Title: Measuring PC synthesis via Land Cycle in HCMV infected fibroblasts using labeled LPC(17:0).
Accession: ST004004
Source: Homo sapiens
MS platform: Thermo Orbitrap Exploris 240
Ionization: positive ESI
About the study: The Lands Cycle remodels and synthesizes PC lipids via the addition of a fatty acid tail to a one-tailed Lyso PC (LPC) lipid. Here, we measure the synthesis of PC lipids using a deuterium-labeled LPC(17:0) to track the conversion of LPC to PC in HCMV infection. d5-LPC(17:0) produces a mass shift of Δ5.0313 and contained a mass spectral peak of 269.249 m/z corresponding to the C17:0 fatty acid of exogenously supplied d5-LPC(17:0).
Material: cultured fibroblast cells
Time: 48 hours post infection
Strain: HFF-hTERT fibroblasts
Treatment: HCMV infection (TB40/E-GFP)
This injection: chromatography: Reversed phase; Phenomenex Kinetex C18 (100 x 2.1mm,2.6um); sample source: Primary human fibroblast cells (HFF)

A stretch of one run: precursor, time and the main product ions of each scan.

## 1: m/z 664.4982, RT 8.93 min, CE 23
strong (>30%): 552.331 608.394
medium (5-30%): 202.066 380.352 381.357 382.366 495.267 496.269 551.326 607.392
weak (<5%): 83.027 152.029 161.913 237.967 398.363 646.604

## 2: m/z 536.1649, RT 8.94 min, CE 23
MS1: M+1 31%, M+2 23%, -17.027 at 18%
strong (>30%): 170.911 202.066 281.051 299.062 359.028 415.037 503.105
medium (5-30%): 61.026 68.905 138.105 144.095 145.160 148.030 149.111 172.975

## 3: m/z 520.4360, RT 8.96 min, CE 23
strong (>30%): 113.903 218.851 305.718 462.410

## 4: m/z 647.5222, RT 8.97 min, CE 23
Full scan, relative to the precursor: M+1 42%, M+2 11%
strong (>30%): 647.522

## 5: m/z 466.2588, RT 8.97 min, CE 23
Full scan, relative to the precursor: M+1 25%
strong (>30%): 149.981 231.770 236.126 280.054 451.500

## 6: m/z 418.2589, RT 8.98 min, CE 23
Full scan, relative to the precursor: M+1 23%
strong (>30%): 65.984 256.755 276.703

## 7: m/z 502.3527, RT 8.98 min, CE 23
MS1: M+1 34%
strong (>30%): 57.016 122.868 179.218 222.858 299.061 359.833 415.036 438.315 451.067

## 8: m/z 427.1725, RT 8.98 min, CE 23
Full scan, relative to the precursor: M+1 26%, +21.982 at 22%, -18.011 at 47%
strong (>30%): 427.172
weak (<5%): 61.083 84.979 99.951 310.740

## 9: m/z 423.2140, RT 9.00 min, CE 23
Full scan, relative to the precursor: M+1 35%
strong (>30%): 423.214
weak (<5%): 56.894 89.060 97.980 133.086 257.036 306.817

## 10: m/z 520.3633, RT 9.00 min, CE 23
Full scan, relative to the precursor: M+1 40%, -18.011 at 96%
strong (>30%): 56.015 135.002 274.299 280.949 518.592

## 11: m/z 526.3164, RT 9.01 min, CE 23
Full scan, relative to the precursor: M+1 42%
strong (>30%): 107.965 109.930 289.132 327.202 333.959 351.803 465.058

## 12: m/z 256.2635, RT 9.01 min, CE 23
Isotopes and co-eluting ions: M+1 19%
strong (>30%): 256.263

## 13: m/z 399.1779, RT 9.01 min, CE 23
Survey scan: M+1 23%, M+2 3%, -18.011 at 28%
strong (>30%): 399.178
weak (<5%): 50.942 116.107 134.117 380.352 381.355

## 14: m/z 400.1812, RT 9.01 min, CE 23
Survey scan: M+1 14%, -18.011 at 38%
strong (>30%): 400.181
weak (<5%): 60.431 64.595 66.803 71.696 80.411 80.769 82.604 127.693 159.595 186.575 224.331

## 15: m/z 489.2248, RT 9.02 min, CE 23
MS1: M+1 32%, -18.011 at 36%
strong (>30%): 489.225
weak (<5%): 96.912 104.122 277.016 293.078 376.322 377.189 433.251 462.931

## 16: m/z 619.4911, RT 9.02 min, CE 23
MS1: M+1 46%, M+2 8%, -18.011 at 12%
strong (>30%): 619.486
weak (<5%): 67.030 97.121 117.119 134.843 195.012 280.151 281.060 380.971 412.882 516.886

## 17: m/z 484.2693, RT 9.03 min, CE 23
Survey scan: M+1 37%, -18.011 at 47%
strong (>30%): 484.274
medium (5-30%): 89.060 93.911 133.085 183.093 256.279 327.200 399.178 467.357

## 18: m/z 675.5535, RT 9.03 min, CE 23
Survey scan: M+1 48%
strong (>30%): 675.553

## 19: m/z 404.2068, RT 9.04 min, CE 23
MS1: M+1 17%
strong (>30%): 59.177 65.293 70.035 76.830 82.263 86.897 95.680 143.047

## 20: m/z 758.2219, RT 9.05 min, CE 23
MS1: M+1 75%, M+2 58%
strong (>30%): 299.062 355.070 359.029 415.037 429.089 503.108
medium (5-30%): 149.045 167.056 221.085 225.043 239.095 281.051 295.102 341.016 475.002 758.219
weak (<5%): 127.131 144.169 155.810 242.829 353.160

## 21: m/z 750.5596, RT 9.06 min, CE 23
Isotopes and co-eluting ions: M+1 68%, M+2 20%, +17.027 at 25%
strong (>30%): 88.112
medium (5-30%): 120.139 202.089 203.103 236.946 663.455 736.069

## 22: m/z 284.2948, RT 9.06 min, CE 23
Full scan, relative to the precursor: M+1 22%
strong (>30%): 284.295

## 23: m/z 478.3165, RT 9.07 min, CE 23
strong (>30%): 64.929 154.180 269.990 276.821 283.824 309.371 391.917 452.010

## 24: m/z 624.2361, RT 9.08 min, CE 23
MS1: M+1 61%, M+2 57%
strong (>30%): 86.878 109.139 167.067 202.258 221.085 249.215 408.870 569.496

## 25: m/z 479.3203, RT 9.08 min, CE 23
strong (>30%): 57.873 59.309 60.876 91.248 110.246 180.730 181.766 263.718 295.400 338.090 386.838

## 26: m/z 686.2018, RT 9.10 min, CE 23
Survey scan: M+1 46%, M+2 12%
strong (>30%): 355.070 357.068 429.089 430.089 431.087
medium (5-30%): 89.063 221.084 225.043 239.094 240.095 299.062 301.059 341.019 342.020 356.071 359.028 360.031 361.026 454.000 565.519 643.589 686.204

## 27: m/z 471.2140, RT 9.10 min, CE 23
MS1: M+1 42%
strong (>30%): 471.214
medium (5-30%): 78.924 86.891 237.134 425.693
weak (<5%): 243.032

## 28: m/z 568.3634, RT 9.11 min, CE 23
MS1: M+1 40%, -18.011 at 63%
strong (>30%): 68.942 101.958 259.848 527.009 544.066

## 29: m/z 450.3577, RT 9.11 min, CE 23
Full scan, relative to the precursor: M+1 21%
strong (>30%): 60.028 60.963 69.095 100.891 110.994 186.017 203.172

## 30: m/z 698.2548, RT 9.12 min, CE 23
strong (>30%): 102.128 239.095
medium (5-30%): 91.879 120.123 278.066 295.104 295.885 310.349 320.342 369.121

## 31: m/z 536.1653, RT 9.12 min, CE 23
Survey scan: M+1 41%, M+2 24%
strong (>30%): 299.062 503.106
medium (5-30%): 67.940 74.038 97.057 101.956 113.936 126.992 269.893 284.794 390.746 420.268 450.119 485.174 508.991 509.393

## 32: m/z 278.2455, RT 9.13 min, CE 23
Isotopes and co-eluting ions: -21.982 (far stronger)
strong (>30%): 149.023 278.246
medium (5-30%): 202.066

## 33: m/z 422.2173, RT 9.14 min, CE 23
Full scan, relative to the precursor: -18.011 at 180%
strong (>30%): 184.166 241.243 342.940 345.926 391.666

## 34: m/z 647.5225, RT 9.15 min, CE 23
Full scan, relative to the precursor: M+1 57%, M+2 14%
strong (>30%): 647.515
weak (<5%): 93.862 108.997 120.093 126.988 174.878 271.902 287.784 358.870 403.150

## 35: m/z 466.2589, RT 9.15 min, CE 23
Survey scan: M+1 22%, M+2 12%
strong (>30%): 56.940 135.979 183.788 208.910 238.875 289.758 300.225 395.251 418.161

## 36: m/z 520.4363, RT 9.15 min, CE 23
strong (>30%): 173.923 216.241 226.147 293.876 299.062 362.092 438.509 471.490 479.351

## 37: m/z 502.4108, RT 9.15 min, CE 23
strong (>30%): 299.061 415.036
medium (5-30%): 73.034 149.045 202.066 344.976 359.027 422.698 457.700

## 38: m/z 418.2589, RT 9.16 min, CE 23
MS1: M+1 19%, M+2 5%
strong (>30%): 59.034 118.014 161.827 273.104 319.772 418.259

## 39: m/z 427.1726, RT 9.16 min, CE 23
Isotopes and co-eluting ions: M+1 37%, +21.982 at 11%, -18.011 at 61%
strong (>30%): 427.173
weak (<5%): 60.979 85.101 259.882 344.998

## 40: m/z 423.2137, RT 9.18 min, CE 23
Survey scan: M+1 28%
strong (>30%): 423.214
weak (<5%): 74.064 222.801 304.784 319.662 358.664 401.404

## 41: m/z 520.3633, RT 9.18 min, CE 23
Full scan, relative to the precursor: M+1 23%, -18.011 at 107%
strong (>30%): 121.893 249.190 402.476 413.128

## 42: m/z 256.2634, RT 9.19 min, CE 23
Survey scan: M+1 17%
strong (>30%): 256.263

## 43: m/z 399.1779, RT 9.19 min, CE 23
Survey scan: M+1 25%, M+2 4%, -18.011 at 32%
strong (>30%): 399.178
weak (<5%): 116.107 127.112 134.118 380.353 381.354

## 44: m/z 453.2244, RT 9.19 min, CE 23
strong (>30%): 453.225
medium (5-30%): 71.086 81.070 95.086 109.101 127.111 136.014 140.946 155.143 183.174 295.818 298.035 324.879

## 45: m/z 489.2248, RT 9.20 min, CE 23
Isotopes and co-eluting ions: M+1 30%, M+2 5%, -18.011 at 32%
strong (>30%): 489.225
weak (<5%): 66.906 110.100 141.117 377.189 400.983 433.251

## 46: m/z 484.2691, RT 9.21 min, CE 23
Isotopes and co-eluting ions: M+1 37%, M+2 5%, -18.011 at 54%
strong (>30%): 484.274
medium (5-30%): 79.024 87.909 89.060 133.086 200.124 245.209 260.202 399.177 467.358

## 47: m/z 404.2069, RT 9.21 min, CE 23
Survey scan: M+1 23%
strong (>30%): 54.031 60.948 98.928 142.178 149.832 153.869 193.824

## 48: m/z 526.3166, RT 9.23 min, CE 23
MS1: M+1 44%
strong (>30%): 60.037 71.033 133.086 145.897 180.131 203.070 211.255 305.045 327.202 396.474 403.432 413.658 441.225 480.175 498.365

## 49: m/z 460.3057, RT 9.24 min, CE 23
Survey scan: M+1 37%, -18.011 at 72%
strong (>30%): 120.918 121.147 371.728 400.885

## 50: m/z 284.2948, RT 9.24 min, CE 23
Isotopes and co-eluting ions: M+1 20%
strong (>30%): 284.295

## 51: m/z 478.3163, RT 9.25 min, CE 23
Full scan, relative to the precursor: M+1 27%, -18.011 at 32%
strong (>30%): 58.912 74.975 131.136 202.047 218.824 225.170 265.280

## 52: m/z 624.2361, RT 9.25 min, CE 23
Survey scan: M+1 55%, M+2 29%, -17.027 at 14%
strong (>30%): 151.934 202.066 221.085 239.095 369.122 446.060

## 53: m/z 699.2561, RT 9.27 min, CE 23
strong (>30%): 102.128
medium (5-30%): 112.927 140.019 175.878 295.104 315.991 342.319 509.457 510.140 579.534 601.521 617.962 643.592

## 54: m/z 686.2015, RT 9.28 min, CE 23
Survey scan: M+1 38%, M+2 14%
strong (>30%): 355.071 357.067 429.089 430.089 431.087
medium (5-30%): 173.081 202.066 221.085 225.042 239.095 282.052 339.680 341.017 343.016 356.070 359.028 360.029 361.027 402.305 402.981 491.054 686.201

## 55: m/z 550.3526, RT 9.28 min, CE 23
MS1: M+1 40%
strong (>30%): 135.938 147.024 158.077 202.089 247.718 365.921 537.523

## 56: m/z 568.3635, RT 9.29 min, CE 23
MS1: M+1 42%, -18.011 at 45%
strong (>30%): 103.002 169.172 216.828 437.124 483.274

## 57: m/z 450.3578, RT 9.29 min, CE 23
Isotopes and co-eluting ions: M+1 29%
strong (>30%): 81.871 90.081 100.935 115.094 134.826 224.924 236.980 262.133 417.289

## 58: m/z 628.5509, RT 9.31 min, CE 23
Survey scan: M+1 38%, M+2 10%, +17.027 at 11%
strong (>30%): 81.976 205.089 415.873 489.075 518.180 590.928

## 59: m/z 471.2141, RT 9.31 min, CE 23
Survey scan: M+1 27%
strong (>30%): 471.214
weak (<5%): 58.997 69.890 82.878 133.138 136.963 143.005 270.885 272.744

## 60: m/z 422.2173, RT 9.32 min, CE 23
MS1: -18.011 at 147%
strong (>30%): 56.932 61.969 73.070 110.846 130.861 151.179 193.961 226.812 343.068

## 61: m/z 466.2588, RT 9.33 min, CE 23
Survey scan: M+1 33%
strong (>30%): 63.093 108.887 203.071 234.092 287.167 318.783 436.203

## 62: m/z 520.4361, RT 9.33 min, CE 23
strong (>30%): 72.070 87.093 161.062 177.213 207.936 351.131 403.208

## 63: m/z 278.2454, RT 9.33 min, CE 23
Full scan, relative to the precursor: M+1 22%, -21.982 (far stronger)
strong (>30%): 278.246
medium (5-30%): 53.940 71.070
